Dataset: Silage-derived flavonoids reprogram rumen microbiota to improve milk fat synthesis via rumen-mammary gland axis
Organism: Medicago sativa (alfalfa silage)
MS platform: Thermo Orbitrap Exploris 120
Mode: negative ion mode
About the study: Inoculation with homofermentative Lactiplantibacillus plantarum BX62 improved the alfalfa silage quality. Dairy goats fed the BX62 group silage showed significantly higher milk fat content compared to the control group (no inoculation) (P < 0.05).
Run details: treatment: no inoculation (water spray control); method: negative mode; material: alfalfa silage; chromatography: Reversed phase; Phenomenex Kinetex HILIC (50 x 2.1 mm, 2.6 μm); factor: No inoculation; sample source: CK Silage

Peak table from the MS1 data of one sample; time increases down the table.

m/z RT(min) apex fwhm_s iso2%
547.1798 4.29 9.9e5 4 -
293.1745 4.30 4.7e6 3 -
559.2771 4.30 2.2e6 6 -
378.2479 4.30 1.1e6 5 -
405.2188 4.30 9.7e5 5 -
1032.5457 4.31 3.4e6 8 -
1001.5285 4.32 5.4e6 7 21
435.0338 4.32 1.4e6 5 -
583.2776 4.32 1.2e6 6 -
421.2572 4.32 9.7e5 3 -
104.7248 4.32 7.2e6 7 -
1004.5016 4.32 5.1e6 8 -
282.0759 4.32 4.4e6 5 -
267.1590 4.32 3.0e6 3 -
431.2420 4.32 2.4e6 3 -
236.0950 4.32 2.2e6 5 -
591.2531 4.32 1.7e6 6 -
301.2007 4.32 1.2e6 4 -
629.4970 4.32 1.1e6 2 -
733.3778 4.32 9.9e5 6 -
980.4855 4.33 6.6e6 9 -
279.1953 4.33 6.1e6 3 -
1041.4871 4.33 4.3e6 10 -
585.2932 4.33 3.5e6 14 -
104.8363 4.33 2.0e6 7 -
255.1954 4.33 1.6e6 7 -
349.1277 4.33 1.4e6 5 -
627.4813 4.33 1.3e6 5 -
999.5091 4.33 1.3e6 9 -
1033.5484 4.33 1.0e6 9 -
328.2197 4.34 1.3e6 6 -
942.0091 4.34 1.0e6 6 -
1013.4854 4.34 1.7e6 7 -
625.4653 4.34 1.2e6 5 -
363.1926 4.34 1.1e6 4 -
108.6109 4.34 1.0e6 8 -
496.2530 4.34 1.0e6 3 -
1031.5428 4.35 5.3e6 9 -
942.4632 4.35 3.2e6 4 -
1023.5110 4.35 1.4e6 9 -
211.1330 4.35 1.2e6 4 -
541.1940 4.35 1.1e6 5 -
506.2419 4.36 4.1e6 9 -
1042.4905 4.36 2.9e6 9 -
1044.0430 4.36 2.5e6 4 -
417.2840 4.36 1.9e6 6 -
1011.4731 4.36 1.4e6 5 -
374.2448 4.36 1.2e6 5 -
1079.5164 4.36 1.2e6 6 -
1057.4980 4.36 7.7e6 7 -
1043.5404 4.36 5.8e6 5 17
422.2894 4.36 4.2e6 5 -
104.6107 4.36 1.7e6 9 -
263.0583 4.36 1.5e6 7 -
704.6644 4.36 1.2e6 5 -
393.2397 4.36 1.0e6 5 -
424.3052 4.37 6.2e6 3 -
537.4140 4.37 5.0e6 3 -
981.4900 4.37 2.1e6 9 -
621.4345 4.37 1.6e6 4 -
991.4769 4.37 1.5e6 6 -
353.1590 4.37 1.4e6 5 -
513.3708 4.37 1.2e6 3 -
528.2372 4.38 5.7e6 8 -
373.1487 4.38 1.9e6 8 -
623.4504 4.38 1.7e6 7 -
440.2460 4.38 1.3e6 4 -
586.2423 4.38 1.3e6 8 -
372.2009 4.38 1.3e6 4 -
564.7492 4.38 1.1e6 7 -
422.2526 4.38 1.1e6 4 -
289.1796 4.38 6.2e6 4 -
345.1821 4.38 5.6e6 4 32
269.1746 4.38 4.0e6 4 -
941.4406 4.38 2.4e6 3 -
381.2627 4.38 1.3e6 5 -
376.2314 4.38 1.2e6 6 -
354.2631 4.38 1.1e6 4 -
349.2133 4.39 6.3e6 6 34
339.2160 4.39 3.3e6 3 -
341.2319 4.39 1.7e6 5 -
297.0462 4.39 1.1e6 2 -
564.2487 4.40 2.0e6 11 -
498.2260 4.40 1.2e6 6 -
361.2944 4.40 1.0e6 4 -
397.2578 4.40 4.8e6 5 -
277.1797 4.40 4.7e6 3 -
350.2315 4.40 1.9e6 6 -
370.2583 4.40 1.2e6 19 -
976.5108 4.41 1.6e6 3 -
243.1954 4.41 1.3e6 4 -
141.0161 4.41 1.5e6 5 -
515.2506 4.41 1.2e6 7 -
410.1926 4.41 1.2e6 7 -
364.2473 4.41 1.1e6 5 -
233.1537 4.42 3.3e6 2 -
1011.5181 4.42 2.3e6 4 -
247.1694 4.42 1.2e6 3 -
306.2056 4.43 2.9e6 7 -
394.2581 4.43 2.0e6 6 -
